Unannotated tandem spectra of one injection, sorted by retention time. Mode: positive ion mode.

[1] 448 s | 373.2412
strong (>30%): 62.9284 67.0539 69.0695 71.0851 89.0592 95.0846
medium (5-30%): 60.0449 60.0807 64.9265 70.0651 71.0489 72.0811 73.0280 77.0382 79.0539 81.0690 83.0844 85.1002 87.0440 91.0534 93.0695 97.1005 107.0850 109.1002 133.0849 184.0721 283.2616 311.2941

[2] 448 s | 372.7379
strong (>30%): 62.9283 67.0536 69.0690 71.0850 73.0272 81.0693 87.0432 89.0590 95.0850 283.2613
medium (5-30%): 60.0808 64.9266 70.0649 71.0487 77.0379 79.0534 83.0849 85.1002 88.0744 91.0530 93.0686 107.0844 109.1005 119.0844 121.0998 133.0855 135.1158 311.2935

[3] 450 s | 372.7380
strong (>30%): 62.9284 67.0535 69.0689 71.0851 81.0692 89.0590 95.0848
medium (5-30%): 64.9266 70.0655 71.0489 73.0274 77.0381 79.0536 83.0850 85.1010 87.0439 88.0749 91.0535 93.0683 97.1008 105.0685 107.0848 109.0996 119.0836 121.0991 133.0862 283.2625 311.2936

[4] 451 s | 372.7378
strong (>30%): 62.9283 67.0537 69.0693 71.0849 73.0283 81.0696 83.0848 89.0591 95.0846 133.0854
medium (5-30%): 60.0456 60.0803 64.9264 70.0647 71.0489 77.0378 79.0534 85.1004 87.0435 88.0751 91.0539 93.0682 97.1001 101.0600 107.0846 109.1001 283.2628 309.2773

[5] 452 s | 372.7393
strong (>30%): 62.9285 69.0693 71.0850 81.0695 89.0592 283.2618
medium (5-30%): 60.0802 64.9266 67.0537 70.0649 71.0484 73.0282 77.0381 79.0537 83.0852 85.1006 87.0433 91.0539 93.0690 95.0848 97.1008 107.0840 109.1006 121.0997 123.0791 133.0857 184.0715 309.2764

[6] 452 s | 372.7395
strong (>30%): 62.9285 67.0538 69.0694 71.0848 81.0690 83.0848 89.0593 95.0851 283.2624
medium (5-30%): 60.0440 64.9265 70.0646 71.0486 73.0277 77.0380 79.0539 85.1009 87.0434 88.0759 91.0536 93.0693 97.1004 105.0684 107.0845 109.1004 121.1002 133.0851 311.2925

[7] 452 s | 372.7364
strong (>30%): 62.9284 67.0538 69.0695 71.0853 81.0694 89.0594 95.0850
medium (5-30%): 60.0442 60.0801 64.9265 70.0646 71.0481 73.0280 77.0382 79.0535 83.0850 85.1005 87.0432 88.0752 91.0536 93.0685 97.1014 107.0844 109.1006 121.1003 133.0853 283.2617 311.2936

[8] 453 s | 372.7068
strong (>30%): 62.9228 67.0479 69.0632 71.0786 81.0622 89.0514 95.0763
medium (5-30%): 60.0394 60.0751 64.9207 70.0586 71.0423 73.0217 77.0309 79.0462 83.0776 85.0924 87.0359 88.0672 91.0458 93.0609 97.0558 97.0917 109.0901 119.0737 133.0729 283.2375 311.2658

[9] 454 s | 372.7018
strong (>30%): 62.9225 67.0471 69.0625 71.0778 81.0610 89.0505 95.0753
medium (5-30%): 60.0385 60.0746 64.9202 70.0578 71.0416 73.0209 77.0302 79.0455 83.0769 85.0923 87.0349 88.0657 91.0447 93.0598 97.0905 105.0584 107.0737 109.0896 121.0880 133.0727 283.2336

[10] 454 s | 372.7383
strong (>30%): 62.9284 67.0535 69.0696 71.0851 81.0692 89.0592 95.0847
medium (5-30%): 60.0443 64.9266 70.0649 71.0487 73.0283 77.0381 79.0540 83.0856 85.1006 87.0431 88.0751 91.0538 93.0688 97.1004 105.0692 107.0842 109.1002 121.0995 133.0862 283.2623 311.2932

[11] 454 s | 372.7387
strong (>30%): 62.9286 67.0536 69.0696 71.0851 73.0280 81.0690 89.0592 95.0847 283.2619
medium (5-30%): 60.0444 60.0802 64.9267 70.0646 71.0481 77.0383 79.0533 83.0852 85.1005 87.0436 91.0539 93.0694 97.1005 105.0691 109.1006 119.0843 121.1001 133.0849 311.2919

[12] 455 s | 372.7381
strong (>30%): 62.9286 67.0538 69.0690 71.0851 81.0692 89.0590 95.0845 283.2618
medium (5-30%): 60.0446 60.0803 64.9265 70.0648 71.0484 73.0277 77.0382 79.0537 83.0848 85.1005 87.0435 88.0750 91.0538 93.0690 97.1004 107.0847 109.1000 121.0991 133.0862 309.2779

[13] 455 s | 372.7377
strong (>30%): 62.9284 67.0536 69.0694 71.0847 73.0277 81.0693 83.0847 89.0590 95.0848 109.1000 283.2627
medium (5-30%): 60.0446 64.9260 70.0652 71.0481 77.0384 79.0537 85.1005 87.0437 88.0750 91.0537 93.0690 97.1007 105.0693 107.0851 119.0836 133.0863 311.2935

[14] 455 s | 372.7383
strong (>30%): 62.9284 67.0537 69.0696 71.0854 73.0280 81.0690 89.0592 95.0845
medium (5-30%): 60.0440 64.9264 70.0651 71.0488 77.0378 79.0541 83.0851 85.1006 87.0427 91.0534 93.0692 97.1008 107.0848 109.0999 121.0990 123.0794 133.0862 283.2620 309.2763 311.2925

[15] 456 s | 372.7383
strong (>30%): 62.9285 67.0535 69.0693 71.0848 81.0694 89.0592 95.0849 283.2621
medium (5-30%): 60.0445 64.9268 70.0653 71.0482 73.0277 77.0381 79.0537 83.0850 85.1006 87.0440 88.0756 91.0535 93.0692 97.0998 105.0697 109.1000 121.0997 133.0845 309.2765 311.2926

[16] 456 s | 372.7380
strong (>30%): 62.9282 67.0538 69.0696 71.0850 81.0697 89.0592 95.0849
medium (5-30%): 60.0446 60.0800 64.9267 70.0650 71.0491 73.0282 77.0378 79.0532 83.0846 85.1004 87.0432 88.0749 91.0539 93.0692 97.0632 97.1000 109.1007 133.0864 283.2633 309.2762 311.2928

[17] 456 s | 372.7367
strong (>30%): 62.9284 67.0535 69.0692 71.0847 81.0691 89.0589
medium (5-30%): 60.0445 64.9269 70.0647 71.0487 73.0277 77.0383 79.0535 83.0848 85.1004 87.0438 88.0752 91.0538 93.0689 95.0845 97.0648 97.1000 107.0842 109.1001 123.0807 133.0852 283.2625 311.2939

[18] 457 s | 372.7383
strong (>30%): 62.9286 69.0693 71.0850 89.0590 95.0845
medium (5-30%): 60.0443 64.9269 67.0535 70.0643 71.0486 73.0278 77.0380 79.0533 81.0693 83.0847 85.1004 87.0434 91.0533 93.0690 97.1003 107.0843 109.1001 121.0994 123.0797 133.0848 283.2619 309.2769 311.2936

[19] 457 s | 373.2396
strong (>30%): 62.9283 67.0540 69.0696 71.0852 89.0593 95.0846
medium (5-30%): 60.0449 64.9267 70.0648 71.0484 73.0275 77.0380 79.0537 81.0693 83.0847 85.1007 87.0432 88.0747 91.0540 93.0690 97.1005 105.0687 107.0844 109.0997 121.0996 133.0851 283.2620 311.2928

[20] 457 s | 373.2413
strong (>30%): 62.9284 67.0536 69.0693 70.0648 71.0851 81.0692 89.0594 95.0846
medium (5-30%): 60.0446 64.9260 71.0484 73.0276 77.0382 79.0531 83.0851 85.1003 87.0435 91.0538 93.0692 97.0638 107.0844 109.1006 121.0998 123.0798 133.0862 283.2613 309.2767 311.2924

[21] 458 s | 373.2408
strong (>30%): 62.9284 67.0537 69.0696 71.0852 81.0693 89.0591 95.0848
medium (5-30%): 60.0443 64.9264 70.0653 71.0481 73.0276 77.0379 79.0532 83.0846 85.1005 87.0437 88.0750 91.0537 93.0687 97.1001 107.0847 109.0998 121.0998 133.0855 283.2623 309.2768 311.2928

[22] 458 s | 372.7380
strong (>30%): 62.9284 71.0848 81.0695 89.0593 95.0847 283.2621
medium (5-30%): 60.0802 64.9263 67.0536 69.0694 70.0650 71.0488 73.0280 77.0382 79.0537 83.0849 85.1008 87.0433 88.0749 91.0534 93.0690 97.1004 105.0682 109.1008 121.0999 133.0871 184.0726 311.2927

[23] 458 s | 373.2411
strong (>30%): 62.9283 69.0693 71.0851 81.0691 89.0591 95.0848
medium (5-30%): 60.0451 60.0799 64.9264 67.0538 70.0647 71.0484 73.0283 77.0381 79.0539 83.0844 85.1004 87.0435 88.0755 91.0536 93.0689 97.0657 97.1013 107.0844 109.0998 133.0867 283.2627 309.2772

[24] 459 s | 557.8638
strong (>30%): 62.9284 67.0536 69.0696 71.0850 81.0689 89.0589 95.0849 439.2011 495.2637
medium (5-30%): 60.0441 60.0804 64.9262 70.0645 73.0277 77.0386 79.0535 83.0847 85.1002 87.0440 91.0534 109.1004 123.0796 133.0861 283.2617 311.2924 383.1387 440.2042 496.2658

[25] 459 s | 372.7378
strong (>30%): 62.9285 69.0696 71.0851 81.0694 89.0592
medium (5-30%): 60.0444 60.0798 64.9264 67.0534 70.0645 71.0489 73.0278 77.0380 79.0531 83.0850 85.1006 87.0429 88.0759 91.0534 93.0694 95.0844 97.0643 107.0844 109.1005 121.0998 133.0860 283.2614 311.2941

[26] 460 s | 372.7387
strong (>30%): 62.9285 67.0533 69.0693 71.0849 81.0691 87.0433 89.0593 95.0845 283.2624
medium (5-30%): 60.0443 60.0805 64.9263 70.0647 71.0488 73.0281 77.0377 79.0539 83.0848 85.1005 88.0751 91.0544 93.0687 97.1002 107.0841 109.1008 121.0997 133.0847 311.2930

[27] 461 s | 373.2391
strong (>30%): 62.9285 67.0537 69.0693 71.0490 71.0851 81.0688 89.0591 95.0848
medium (5-30%): 60.0441 60.0807 64.9264 70.0651 73.0277 77.0378 79.0535 83.0844 85.1005 87.0435 91.0540 93.0688 97.1003 105.0691 109.1003 123.0799 133.0852 197.0796 283.2626 311.2939

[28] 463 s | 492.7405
strong (>30%): 62.9284 67.0538 69.0696 71.0488 71.0849 89.0591 95.0845 383.1392 439.2011
medium (5-30%): 60.0441 64.9260 70.0648 73.0279 77.0381 81.0692 83.0848 85.1007 87.0432 88.0749 91.0535 93.0685 97.1006 109.0996 121.0998 133.0855 197.0796 283.2618 440.2051

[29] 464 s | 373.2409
strong (>30%): 62.9285 67.0535 69.0694 71.0485 71.0852 81.0689 89.0593 283.2619
medium (5-30%): 60.0441 64.9268 70.0649 73.0275 77.0382 79.0534 83.0847 85.1006 87.0433 91.0531 93.0691 95.0846 97.1002 105.0691 107.0845 109.1001 121.1009 123.0794 133.0870 197.0802

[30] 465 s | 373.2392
strong (>30%): 62.9284 69.0695 71.0851 81.0690 89.0593 95.0849
medium (5-30%): 60.0444 64.9268 67.0541 70.0647 71.0485 73.0282 77.0381 79.0535 83.0849 85.1000 87.0435 88.0751 91.0532 93.0696 97.1000 101.0604 107.0847 109.1004 121.1000 123.0794 133.0853 283.2622

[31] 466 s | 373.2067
strong (>30%): 62.9223 67.0476 69.0631 71.0784 81.0617 89.0508 95.0762 283.2364
medium (5-30%): 60.0392 60.0743 64.9205 70.0586 71.0418 73.0214 77.0306 79.0459 83.0770 85.0929 87.0351 88.0675 91.0455 93.0609 97.0913 107.0739 109.0901 123.0684 133.0734 184.0548

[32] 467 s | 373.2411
strong (>30%): 62.9283 67.0534 69.0691 71.0853 81.0693 83.0851 85.1001 89.0591 95.0843 283.2616
medium (5-30%): 60.0450 60.0801 64.9264 70.0648 71.0484 73.0277 77.0377 79.0535 87.0436 88.0747 91.0532 93.0692 97.0998 107.0843 109.1007 121.1004 133.0865 311.2927

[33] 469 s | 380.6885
strong (>30%): 62.9222 67.0467 69.0624 71.0782 81.0612 89.0502 95.0760 283.2336
medium (5-30%): 60.0395 60.0743 64.9201 70.0583 71.0417 73.0206 77.0301 79.0453 83.0770 85.0921 87.0348 88.0661 91.0445 93.0596 97.0903 109.0893 121.0879 133.0717 184.0536 311.2613

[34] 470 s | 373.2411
strong (>30%): 62.9285 67.0535 69.0693 71.0847 81.0692 89.0591
medium (5-30%): 60.0445 60.0800 64.9267 70.0653 71.0484 73.0284 77.0378 79.0540 83.0850 85.1005 87.0436 88.0749 91.0538 93.0688 95.0848 97.1003 107.0843 109.1005 121.0994 133.0849 133.0966 283.2621

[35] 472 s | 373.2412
strong (>30%): 62.9285 67.0538 69.0691 70.0648 71.0849 81.0692 89.0590 95.0846
medium (5-30%): 60.0451 64.9266 71.0488 73.0280 77.0371 79.0534 83.0852 85.1004 87.0435 88.0746 91.0531 93.0696 97.0646 107.0846 109.1004 121.0997 133.0857 184.0729 282.2777 283.2617

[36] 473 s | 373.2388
strong (>30%): 62.9286 67.0537 69.0698 71.0848 81.0692 89.0591 95.0848 283.2615
medium (5-30%): 60.0439 64.9265 70.0651 71.0486 73.0275 73.0641 77.0376 79.0536 83.0843 85.1007 87.0435 88.0746 91.0533 97.0640 105.0692 107.0848 109.1002 119.0836 123.0791 133.0842

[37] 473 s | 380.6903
strong (>30%): 62.9225 67.0475 69.0629 71.0784 81.0611 89.0508 95.0759 283.2361
medium (5-30%): 60.0392 60.0750 64.9208 70.0586 71.0419 73.0211 77.0309 79.0463 83.0771 85.0930 87.0348 88.0665 91.0449 93.0601 97.0914 105.0590 107.0746 109.0902 121.0895 133.0735

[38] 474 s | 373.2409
strong (>30%): 62.9285 67.0536 69.0691 71.0851 81.0694 89.0589 95.0848 283.2613
medium (5-30%): 60.0446 64.9267 70.0648 71.0491 73.0276 77.0382 79.0535 83.0846 85.1003 87.0435 88.0753 91.0536 93.0690 97.1007 107.0839 109.1006 121.0999 133.0860 184.0721 327.0763

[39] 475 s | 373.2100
strong (>30%): 62.9231 67.0483 71.0789 81.0626 89.0522 95.0771 283.2397
medium (5-30%): 60.0391 60.0757 64.9212 69.0637 70.0591 71.0431 73.0218 73.0589 77.0321 79.0466 83.0780 85.0940 87.0365 88.0681 91.0464 93.0613 97.0921 107.0760 109.0915 133.0755 311.2677

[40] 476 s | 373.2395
strong (>30%): 62.9283 64.9262 67.0538 69.0695 70.0649 71.0849 81.0692 87.0433 89.0590 95.0847 283.2632
medium (5-30%): 60.0439 71.0491 73.0276 73.0643 77.0377 79.0531 83.0848 85.1005 88.0751 91.0538 93.0686 97.0996 107.0842 109.0994 133.0857 184.0730 311.2920

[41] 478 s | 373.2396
strong (>30%): 62.9283 67.0534 69.0692 71.0851 81.0691 89.0594 95.0851
medium (5-30%): 60.0799 64.9267 70.0651 71.0483 73.0277 77.0375 79.0530 83.0848 85.1004 87.0436 88.0750 91.0535 93.0686 97.0997 105.0685 107.0842 109.1004 133.0861 184.0712 283.2621 311.2942

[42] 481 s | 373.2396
strong (>30%): 62.9285 69.0691 71.0850 81.0692 89.0590 95.0847
medium (5-30%): 60.0444 60.0805 64.9263 67.0534 70.0648 71.0492 73.0278 77.0373 79.0529 83.0848 85.1004 87.0437 88.0747 91.0533 93.0686 97.1004 105.0692 107.0847 109.1005 121.0994 133.0867 283.2619

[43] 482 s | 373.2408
strong (>30%): 62.9283 67.0537 69.0694 71.0850 81.0691 89.0591 95.0845
medium (5-30%): 60.0441 60.0805 64.9267 70.0646 71.0489 73.0275 77.0379 79.0542 83.0854 85.1002 87.0438 91.0533 93.0688 97.1004 105.0692 107.0848 109.1001 133.0857 282.2792 283.2617 311.2926

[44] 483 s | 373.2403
strong (>30%): 60.0440 62.9281 67.0539 69.0695 71.0850 81.0691 87.0434 89.0591
medium (5-30%): 60.0799 64.9267 70.0651 71.0491 73.0280 77.0380 79.0537 83.0844 85.1007 88.0756 91.0531 93.0698 95.0842 97.1001 107.0845 109.1000 121.1005 133.0860 283.2616 311.2928

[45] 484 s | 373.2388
strong (>30%): 60.0440 62.9285 67.0535 69.0692 70.0647 71.0850 81.0690 83.0847 87.0431 89.0592 95.0844 109.1000 283.2621
medium (5-30%): 60.0807 64.9266 71.0488 73.0280 77.0379 79.0535 85.1006 91.0531 93.0691 97.1002 107.0846 121.1010 123.0803 133.0851 311.2930

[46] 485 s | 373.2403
strong (>30%): 60.0439 62.9282 67.0536 69.0695 71.0851 81.0695 83.0851 89.0590 95.0846
medium (5-30%): 60.0801 64.9266 70.0649 71.0487 73.0283 77.0382 79.0533 85.1001 87.0432 88.0746 91.0535 93.0690 97.1000 101.0608 107.0846 109.1004 133.0860 283.2624 311.2923

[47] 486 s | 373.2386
strong (>30%): 60.0439 62.9284 67.0535 69.0695 71.0849 81.0693 89.0593 95.0848
medium (5-30%): 60.0803 64.9267 70.0647 71.0482 73.0284 77.0379 79.0537 83.0851 85.1006 87.0435 88.0752 91.0535 93.0689 97.1001 107.0842 109.1004 121.1001 133.0868 283.2624 311.2930

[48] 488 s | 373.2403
strong (>30%): 60.0439 62.9284 64.9262 67.0537 69.0697 71.0485 71.0849 81.0697 89.0589 91.0534 95.0851 109.0996
medium (5-30%): 60.0802 70.0652 73.0277 77.0382 79.0528 83.0848 85.1006 87.0436 88.0751 93.0695 97.1001 107.0845 133.0847 184.0717 283.2613 311.2920

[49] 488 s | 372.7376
strong (>30%): 62.9285 67.0535 69.0690 70.0646 71.0851 81.0692 89.0588 95.0844
medium (5-30%): 60.0440 64.9264 65.0382 71.0486 73.0269 77.0381 79.0531 83.0843 85.1000 87.0436 88.0748 91.0531 93.0687 97.1007 109.1008 121.0990 133.0857 133.0983 283.2614 311.2913

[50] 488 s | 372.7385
strong (>30%): 62.9285 67.0533 69.0695 71.0849 81.0692 83.0850 89.0590 95.0846
medium (5-30%): 60.0440 60.0802 64.9266 65.0375 70.0658 71.0492 73.0280 77.0379 79.0538 85.1007 87.0433 88.0752 91.0544 93.0694 97.1001 107.0848 109.1002 133.0873 283.2621 311.2925

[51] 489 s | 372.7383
strong (>30%): 60.0438 62.9284 64.9264 67.0540 69.0696 70.0647 71.0489 71.0851 77.0383 79.0536 81.0690 83.0852 85.1003 87.0430 89.0592 95.0844
medium (5-30%): 73.0274 91.0533 93.0691 97.1009 105.0687 107.0847 109.1005 123.0804 133.0855 184.0725 283.2620 311.2926

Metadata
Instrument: 6540 Q-TOF LC/MS
Study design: Each run is a single purified toxin, so there are no biological comparison groups.
Preparation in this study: Purified toxin standards analysed by reverse-phase LC-MS/MS on an Agilent 6540 Q-TOF.
Run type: standard
Material: azaspiracid AZA-34
Data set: MetaboLights MTBLS599 - GNPS Marine toxins spectral database for dereplication purpose
